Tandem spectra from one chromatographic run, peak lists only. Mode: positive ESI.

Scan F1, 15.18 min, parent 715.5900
109.1024   15, 119.0844   10, 149.1317   29, 163.1473   28
175.1508   10, 177.1626   12, 184.0762   14, 189.1612   11
195.1326   14, 203.1810   10, 209.1552   13, 223.1703   11
249.1850   15, 263.2035   13, 357.2778   100, 358.2842   31
359.2930   43, 360.2966   23

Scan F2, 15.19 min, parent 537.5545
267.0802   2, 281.2950   20, 282.2786   100, 283.2846   20
299.3062   14, 300.3061   4, 310.3123   3

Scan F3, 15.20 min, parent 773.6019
123.0799   13, 184.0740   100, 185.0796   14, 288.1309   8
303.2651   10, 360.3068   13, 383.2112   8, 415.2696   9
420.1223   9, 433.2990   10, 434.2978   9, 641.4954   10
771.5783   13

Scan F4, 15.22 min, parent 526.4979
82.0586   3, 93.0729   4, 224.2400   24, 225.2456   5
236.2377   100, 237.2352   9, 254.2483   14, 272.2590   4
308.8733   3

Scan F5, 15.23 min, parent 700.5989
95.0866   5, 121.1024   2, 123.1183   3, 183.0427   4
184.0739   14, 185.0804   2, 239.2417   3, 252.2667   11
253.2706   4, 263.2451   4, 264.2688   100, 265.2718   25
282.2820   16, 283.2936   2, 313.2736   4, 520.5055   10
575.5001   18, 576.5064   6

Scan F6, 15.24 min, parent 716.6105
121.1008   8, 135.1174   7, 149.1328   10, 158.0828   9
161.1322   6, 163.1494   9, 177.1295   10, 191.1463   8
203.1745   10, 213.1658   6, 226.1484   6, 231.1766   6
323.2733   33, 324.2784   12, 341.2831   41, 342.2869   10
416.3165   100, 417.3172   26

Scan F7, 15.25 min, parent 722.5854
95.0516   20, 111.1217   22, 148.9997   98, 323.2893   21
437.1936   22, 467.2527   25, 540.4907   20, 575.4973   29
576.5253   23, 595.4705   19, 597.4781   100, 598.4889   30
599.4365   18, 720.5386   18

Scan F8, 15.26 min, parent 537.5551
281.2950   12, 282.2797   100, 283.2830   19, 299.3072   13
300.3096   3

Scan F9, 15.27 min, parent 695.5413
119.0873   14, 184.0774   13, 262.2527   10, 264.2768   14
321.2380   100, 322.2432   11, 401.2672   19

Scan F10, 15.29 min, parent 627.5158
106.0511   14, 143.0438   7, 145.0601   46, 146.0651   6
237.2209   50, 238.2294   16, 266.2457   34, 267.2499   9
294.2430   16, 312.2591   9, 393.9818   7, 394.9680   9
399.2837   11, 542.0051   13, 543.0100   8, 560.0297   13
624.0321   100, 625.0412   46

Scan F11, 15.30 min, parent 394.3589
106.0677   20, 134.0957   100, 322.2484   95, 323.2722   26

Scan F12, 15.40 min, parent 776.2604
167.0574   18, 184.0740   11, 223.0648   38, 225.0417   20
285.0062   26, 297.0822   13, 299.0616   52, 303.0309   11
355.0707   100, 356.0694   43, 357.0696   17, 359.0285   41
360.0270   14, 361.0235   12, 371.0996   16, 372.0984   13
429.0858   22, 445.1173   11

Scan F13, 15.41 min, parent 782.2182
184.0740   100, 185.0762   5

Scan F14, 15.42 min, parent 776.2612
167.0562   16, 223.0653   41, 225.0437   14, 285.0092   27
297.0822   8, 299.0628   67, 300.0618   15, 341.0147   8
355.0701   100, 356.0700   36, 357.0682   14, 359.0288   50
360.0299   18, 361.0277   10, 371.1013   26, 372.1006   9
373.0839   12, 429.0875   18

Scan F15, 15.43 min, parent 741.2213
149.0462   14, 167.0562   36, 168.0575   8, 225.0440   18
239.0950   34, 240.0962   7, 281.0511   14, 285.0090   7
299.0624   100, 300.0631   27, 301.0594   12, 344.9771   18
355.0700   16, 359.0273   46, 360.0301   17, 361.0272   14
415.0380   18, 416.0368   9

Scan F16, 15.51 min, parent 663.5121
101.1166   17, 177.1354   22, 189.1691   20, 334.2437   19
421.2678   100, 422.2520   18, 435.2782   15, 439.2089   34
495.2635   31, 496.2764   28, 551.3347   23, 576.4525   41
577.4595   23, 591.3682   16, 601.4951   15, 607.3926   22
645.4768   17

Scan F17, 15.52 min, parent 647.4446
401.2274   22, 423.1698   24, 479.2398   100, 480.2424   29
535.2947   56, 536.3006   98, 591.3646   68

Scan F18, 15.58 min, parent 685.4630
123.0382   31, 135.1205   29, 175.1478   40, 195.0013   55
201.1435   32, 239.2365   54, 261.2208   47, 263.2408   59
553.3335   34, 574.4771   29, 575.5006   100, 683.3923   31
683.4935   35

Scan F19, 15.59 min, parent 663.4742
302.2871   2, 383.1395   11, 384.1284   4, 421.2692   2
439.2040   52, 440.2072   6, 441.2239   2, 495.2652   100
496.2705   28, 497.2694   6, 551.3264   56, 552.3334   19
553.3291   5, 554.3361   3, 607.3918   29, 608.3963   15
609.3939   3, 663.4832   15

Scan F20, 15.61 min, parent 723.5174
148.9987   28, 439.2019   28, 440.2026   6, 495.2631   97
496.2704   33, 551.3279   100, 552.3316   34, 575.5072   10
597.4796   16, 598.4881   8, 607.3912   54, 608.3954   31
609.3751   8, 663.4506   31, 664.4559   14, 685.3638   8
685.4343   82, 686.4379   19

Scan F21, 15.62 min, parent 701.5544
109.1010   7, 183.0406   12, 184.0759   20, 245.2260   18
263.2424   11, 313.2707   8, 341.2439   10, 401.2692   100
402.2669   12, 417.2567   17, 573.5086   7, 575.5022   87
576.5071   27, 577.5205   8, 641.5031   12, 642.5237   12
643.5161   9, 699.5258   11

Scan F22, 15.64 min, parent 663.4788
383.1396   8, 384.1433   2, 421.2661   4, 439.2039   37
440.2077   9, 495.2652   100, 496.2686   31, 497.2741   4
551.3268   53, 552.3326   19, 553.3314   3, 576.4602   3
607.3912   21, 608.3943   9

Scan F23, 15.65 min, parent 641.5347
106.0500   13, 116.0382   6, 135.1146   6, 145.0618   40
163.0717   11, 219.2147   6, 237.2222   100, 238.2243   12
266.2497   32, 267.2512   10, 282.2415   4, 294.2420   41
295.2466   7, 308.2533   6, 312.2528   17, 381.2766   19
395.2904   5, 399.2847   12

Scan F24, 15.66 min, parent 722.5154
148.9973   5, 363.1701   2, 383.1425   3, 439.2035   25
440.2034   4, 495.2641   100, 496.2684   32, 497.2751   7
551.3291   98, 552.3323   38, 553.3329   6, 607.3911   77
608.3930   31, 609.3900   5, 663.4539   36, 664.4561   19
665.4632   4, 685.4338   23

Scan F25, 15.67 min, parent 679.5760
95.0499   12, 113.0607   38, 135.1183   11, 205.1588   16
219.2114   17, 223.1691   10, 245.2282   9, 283.2421   18
301.2528   100, 302.2568   26, 319.2627   25, 320.2663   9
495.2665   25, 496.2620   9, 551.3308   20, 552.3315   8
607.3947   14, 663.4636   8

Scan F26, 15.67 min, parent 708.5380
184.0746   8, 439.2019   15, 440.2011   4, 495.2682   100
496.2720   44, 497.2817   8, 551.3289   93, 552.3297   46
553.3420   8, 573.4806   4, 595.4622   5, 597.4894   6
607.3896   69, 608.3986   39, 609.3930   8, 663.4559   64
664.3949   5, 664.4631   18

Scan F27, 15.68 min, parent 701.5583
125.0216   4, 323.2608   4, 401.2657   100, 402.2689   22
403.2701   3, 575.5020   5, 576.5043   2, 599.4944   2

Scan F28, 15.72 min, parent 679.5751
95.0883   13, 107.0494   13, 113.0610   41, 121.0991   17
183.1369   15, 187.1485   12, 205.1642   16, 219.2145   30
283.2412   16, 301.2541   100, 302.2563   27, 319.2638   32
320.2641   15, 495.2658   61, 496.2712   17, 551.3275   37
552.3281   19, 607.3910   38

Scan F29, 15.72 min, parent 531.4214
97.1012   7, 136.0882   5, 137.0955   4, 147.0795   6
149.1011   10, 153.0963   7, 164.0859   32, 165.0924   100
166.0966   14, 205.0877   7, 205.1246   18, 265.1084   39
266.1122   5, 415.3405   5, 430.3805   53, 431.3869   25
432.3843   5

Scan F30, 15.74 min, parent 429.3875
107.0511   6, 135.1216   6, 137.1000   8, 149.0990   14
151.0792   5, 165.0909   100, 166.0946   7, 167.0709   17
173.0962   8, 173.1361   7, 176.0819   5, 177.0934   13
177.1270   6, 191.1049   17, 193.0860   5, 203.1416   6
219.1347   7, 427.3039   6

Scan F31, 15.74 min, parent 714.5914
109.0980   6, 135.1170   10, 158.0788   11, 201.1680   11
215.1777   25, 227.1854   10, 229.1552   7, 231.1783   7
250.1458   7, 297.2239   9, 321.2559   27, 339.2284   9
339.2687   23, 414.3002   100, 415.3063   23, 475.3340   6
487.2854   9, 490.3032   6

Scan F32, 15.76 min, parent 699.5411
113.0590   4, 155.0097   3, 183.0471   3, 184.0743   3
263.2380   5, 313.2756   5, 321.2392   54, 322.2419   11
323.2433   2, 401.2652   100, 402.2693   28, 403.2637   5
573.4858   3, 575.5032   18, 576.5026   6, 597.4880   3
621.4849   2, 697.5013   9

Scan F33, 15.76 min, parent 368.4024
109.1042   12, 130.1605   50, 147.1171   13, 167.1082   17
186.1869   11, 200.1953   14, 256.2554   26, 257.2669   13
284.2886   12, 293.1356   13, 310.0521   12, 312.3253   100
313.3329   15

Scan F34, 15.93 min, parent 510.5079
91.0546   3, 196.2063   12, 208.2067   100, 209.2077   17
210.2199   3, 224.2416   9, 226.2231   6, 236.2367   45
237.2442   10, 252.2770   6, 254.2506   7, 256.2633   6
264.2686   22, 265.2747   5, 282.2779   4, 283.2671   6
339.1412   3

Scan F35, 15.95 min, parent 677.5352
95.0870   32, 161.0842   23, 163.1129   27, 301.2524   100
348.2425   26, 401.2664   77, 402.2660   65, 403.2610   26
435.2708   57, 590.4725   71, 641.5339   26, 660.4974   24

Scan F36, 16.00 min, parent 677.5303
128.0317   33, 348.2501   26, 349.2508   9, 373.2842   7
378.2711   15, 417.2648   7, 435.2301   8, 435.2836   100
436.2819   24, 437.2837   7, 572.4650   13, 590.4725   88
591.4770   35, 592.4875   9, 615.5057   9, 659.4910   12
660.4965   13, 675.5094   9

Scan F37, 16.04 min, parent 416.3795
119.0853   5, 122.0743   4, 123.0785   3, 135.0831   3
150.0686   25, 150.1032   2, 151.0766   100, 152.0808   10
153.0540   3, 153.0877   2, 163.1012   2, 164.0817   4
165.0949   2, 177.0834   7, 191.1074   28, 192.1116   3
205.1237   5

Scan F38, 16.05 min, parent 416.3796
119.0857   3, 122.0726   4, 123.0803   3, 135.0808   2
137.0586   2, 150.0683   18, 151.0766   100, 152.0804   17
164.0858   4, 177.0915   8, 191.1076   26, 192.1139   4
205.1221   4

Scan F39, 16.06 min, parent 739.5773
165.0937   10, 195.0981   10, 224.1704   11, 291.2117   9
299.0715   10, 305.1468   10, 373.2409   9, 461.2907   100
462.2879   12, 639.5269   14, 679.5149   9

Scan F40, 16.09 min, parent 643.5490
109.1047   34, 323.2523   100, 343.2595   72, 369.1730   46
641.4898   41

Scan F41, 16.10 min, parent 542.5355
95.0852   7, 137.0585   6, 179.0882   5, 219.2173   6
240.2701   19, 252.2696   55, 253.2725   9, 254.2652   7
256.2648   12, 270.2801   100, 271.2850   22, 272.2588   11
284.2949   12, 311.2929   13, 506.4898   13, 524.5023   89
525.5065   42, 526.5048   6

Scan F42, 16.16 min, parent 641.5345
321.2388   100, 323.2588   43, 365.2591   73

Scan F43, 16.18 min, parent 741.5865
134.0949   29, 157.1223   46, 165.0934   29, 184.0762   29
739.5418   100

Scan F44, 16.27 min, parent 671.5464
95.0523   17, 113.0620   24, 175.1549   18, 209.1250   14
277.2519   100, 295.2639   26, 296.2675   31, 309.2353   27
321.2434   33, 377.2666   58, 597.5015   12, 611.5083   39
622.0178   13

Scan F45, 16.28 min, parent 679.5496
95.0868   14, 109.0999   14, 135.1176   19, 141.1285   12
185.0859   18, 261.1533   12, 321.2463   15, 321.2777   19
322.2293   13, 377.2650   96, 378.2699   31, 401.2650   100
402.2720   27, 403.2805   65, 404.2798   18, 620.4291   18
676.5289   22, 677.5169   60

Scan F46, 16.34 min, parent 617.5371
151.1169   6, 204.9751   8, 229.9846   6, 245.9396   8
287.9532   6, 323.2450   7, 331.9491   16, 351.9600   12
393.9740   12, 413.9888   10, 415.9657   12, 455.9907   17
457.9805   9, 475.9922   21, 477.9891   38, 540.0068   100
558.0150   38, 615.5682   7

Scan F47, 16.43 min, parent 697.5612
147.1192   46, 149.0946   43, 175.1581   43, 205.1268   42
263.1361   53, 287.2053   49, 335.2453   100, 414.2871   42
417.2620   63, 575.4907   87, 578.9605   45, 637.5122   44
695.5183   65

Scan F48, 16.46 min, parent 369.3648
95.0867   27, 105.0712   24, 107.0868   24, 109.1016   38
119.0861   20, 121.1014   23, 123.1186   13, 133.1006   27
135.1179   45, 147.1176   100, 148.1212   14, 149.1322   13
159.1158   17, 161.1337   76, 175.1482   29, 201.1634   18
215.1791   24, 243.2119   14

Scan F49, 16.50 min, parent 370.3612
95.0869   11, 96.0883   11, 105.0725   35, 119.0834   12
121.1014   19, 133.1006   36, 135.1160   25, 147.1186   100
148.1214   11, 149.1326   16, 159.1175   20, 160.1233   12
161.1339   79, 162.1371   10, 175.1508   26, 187.1489   12
189.1620   11, 215.1812   14

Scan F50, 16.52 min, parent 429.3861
137.0996   7, 149.0952   13, 163.1105   14, 164.0849   12
165.0928   100, 166.0957   12, 175.1136   10, 177.0918   17
177.1270   5, 179.1134   5, 187.1131   7, 189.1291   4
191.1111   12, 201.1305   5, 203.1449   4, 205.1235   15
219.1397   7, 233.1547   5

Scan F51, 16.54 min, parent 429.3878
135.0819   3, 136.0902   3, 137.0960   6, 139.0757   3
149.0972   9, 163.1121   11, 164.0845   13, 165.0920   100
166.0955   11, 175.1119   5, 177.0925   20, 187.1117   5
191.1075   17, 201.1291   4, 205.1234   23, 206.1254   4
219.1388   7, 233.1572   4

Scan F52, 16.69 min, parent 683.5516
109.1035   9, 113.0594   8, 137.0974   10, 147.1182   8
263.2441   9, 303.2659   10, 321.2396   42, 322.2380   13
323.2402   8, 385.2686   22, 386.2742   11, 401.2665   100
402.2670   18, 575.5052   28, 625.5135   15, 627.5203   9
681.3715   9, 681.5121   57

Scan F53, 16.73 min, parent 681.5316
125.0201   3, 401.2649   100, 402.2692   21, 403.2678   3

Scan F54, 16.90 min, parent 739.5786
137.1009   63, 176.9979   52, 177.1610   73, 185.0132   54
203.1458   56, 335.1271   66, 335.1758   100, 377.2812   90
556.2393   69, 679.4615   63

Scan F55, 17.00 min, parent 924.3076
167.0656   9, 223.0738   21, 225.0525   11, 285.0163   13
299.0760   39, 300.0738   10, 355.0823   100, 356.0818   27
357.0797   16, 359.0410   56, 360.0403   19, 371.1117   42
372.1182   16, 373.0924   15, 429.1058   36, 430.0985   14
431.1131   9, 445.1382   13

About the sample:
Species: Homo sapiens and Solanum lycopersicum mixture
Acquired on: maXis
Preparation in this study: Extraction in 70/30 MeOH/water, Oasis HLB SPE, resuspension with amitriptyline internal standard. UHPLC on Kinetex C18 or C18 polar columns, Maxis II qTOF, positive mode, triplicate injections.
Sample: serum percent: 50; material: mixture of human serum (NIST SRM 1950), human fecal extracts and tomato seedling extract; extract: 70/30 methanol/water, SPE Oasis HLB
Study: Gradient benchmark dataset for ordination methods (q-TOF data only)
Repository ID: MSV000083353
